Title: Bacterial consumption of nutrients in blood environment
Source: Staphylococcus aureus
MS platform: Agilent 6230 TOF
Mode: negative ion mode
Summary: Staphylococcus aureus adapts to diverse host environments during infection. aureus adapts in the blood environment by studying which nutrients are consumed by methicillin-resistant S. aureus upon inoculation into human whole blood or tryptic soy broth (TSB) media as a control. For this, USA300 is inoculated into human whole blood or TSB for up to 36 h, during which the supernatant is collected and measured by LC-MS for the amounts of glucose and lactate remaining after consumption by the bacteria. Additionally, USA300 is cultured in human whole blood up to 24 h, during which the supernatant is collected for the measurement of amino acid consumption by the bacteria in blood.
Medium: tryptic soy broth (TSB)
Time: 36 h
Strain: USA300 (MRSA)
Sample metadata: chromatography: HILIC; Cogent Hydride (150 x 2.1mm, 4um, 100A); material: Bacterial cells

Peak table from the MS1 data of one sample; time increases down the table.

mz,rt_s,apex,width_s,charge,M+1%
400.145,284,1.3e4,5,-,-
653.269,284,1.3e4,4,-,-
694.273,284,1.3e4,31,-,-
306.114,284,9.0e3,6,-,-
314.097,285,8.5e3,8,-,-
679.270,287,2.8e4,8,1,52
808.303,287,2.7e4,5,-,-
329.029,287,1.8e4,5,-,-
386.170,287,1.0e4,9,-,-
766.365,287,7.7e3,6,-,-
408.174,288,5.1e4,4,-,-
703.159,288,5.0e4,12,1,30
403.114,288,4.8e4,21,-,-
365.130,288,4.2e4,8,-,-
424.114,288,4.0e4,6,-,-
261.041,288,3.4e4,4,-,-
375.156,288,3.3e4,9,-,-
342.121,288,3.2e4,13,-,-
339.060,288,3.1e4,4,-,-
752.402,288,2.9e4,12,1,52
294.112,288,2.9e4,5,-,-
865.370,288,2.9e4,6,1,54
301.058,288,2.5e4,4,-,-
643.305,288,2.0e4,5,-,-
725.142,288,2.0e4,12,-,-
349.156,288,1.7e4,8,-,-
350.143,288,1.6e4,9,-,-
343.117,288,1.6e4,8,-,-
746.324,288,1.2e4,4,-,-
368.167,289,4.8e4,4,-,-
272.123,289,4.7e4,5,-,-
829.391,289,4.0e4,8,1,49
219.076,289,4.0e4,7,-,-
281.091,289,3.7e4,13,-,-
283.086,289,1.6e4,12,-,-
629.315,289,1.1e4,21,-,-
600.296,289,9.3e3,5,-,-
262.095,289,9.1e3,6,-,-
475.227,290,4.8e4,5,-,-
399.224,290,4.5e4,21,-,-
287.135,290,4.0e4,9,-,-
493.231,290,3.8e4,59,1,45
392.181,290,3.7e4,6,-,-
501.240,290,3.5e4,25,-,-
699.337,290,3.4e4,6,1,47
613.311,290,3.2e4,16,-,-
524.340,290,2.9e4,12,-,-
513.221,290,2.5e4,14,-,-
560.295,290,2.5e4,7,-,-
506.244,290,2.2e4,13,-,-
481.228,290,2.2e4,11,-,-
458.252,290,2.2e4,5,-,-
336.131,290,2.1e4,26,-,-
820.422,290,2.1e4,22,1,44
257.053,290,2.0e4,4,-,-
422.192,290,2.0e4,9,-,-
638.326,290,1.7e4,5,-,-
614.306,290,1.7e4,11,-,-
238.085,290,1.6e4,12,-,-
520.254,290,1.6e4,5,-,-
640.328,290,1.4e4,7,-,-
533.261,290,1.3e4,7,-,-
298.103,290,1.3e4,7,-,-
433.194,290,1.2e4,8,-,-
869.507,290,1.2e4,21,-,-
587.286,290,1.1e4,5,-,-
418.151,290,1.1e4,9,-,-
598.278,290,1.0e4,4,-,-
641.330,290,9.9e3,8,-,-
296.105,290,9.9e3,5,-,-
561.274,290,9.8e3,17,-,-
459.233,291,4.6e4,8,-,-
232.117,291,4.4e4,7,-,-
572.299,291,4.3e4,21,1,42
322.150,291,4.2e4,7,-,-
302.116,291,4.2e4,5,-,-
590.313,291,3.7e4,15,1,40
352.159,291,3.7e4,14,-,-
505.213,291,3.7e4,17,-,-
532.281,291,3.5e4,23,-,-
423.211,291,3.1e4,17,-,-
313.099,291,3.1e4,5,-,-
496.310,291,2.8e4,24,-,-
243.133,291,2.7e4,6,-,-
626.298,291,2.6e4,18,-,-
483.225,291,2.6e4,7,-,-
534.279,291,2.3e4,19,-,-
376.164,291,2.3e4,13,-,-
586.298,291,2.2e4,6,-,-
578.296,291,2.0e4,4,-,-
595.375,291,2.0e4,10,-,-
354.156,291,1.8e4,17,-,-
500.267,291,1.8e4,5,-,-
180.972,291,1.8e4,67,-,-
577.315,291,1.8e4,6,-,-
232.058,291,1.7e4,5,-,-
324.142,291,1.7e4,12,-,-
436.207,291,1.6e4,8,-,-
631.342,291,1.6e4,7,-,-
300.050,291,1.6e4,4,-,-
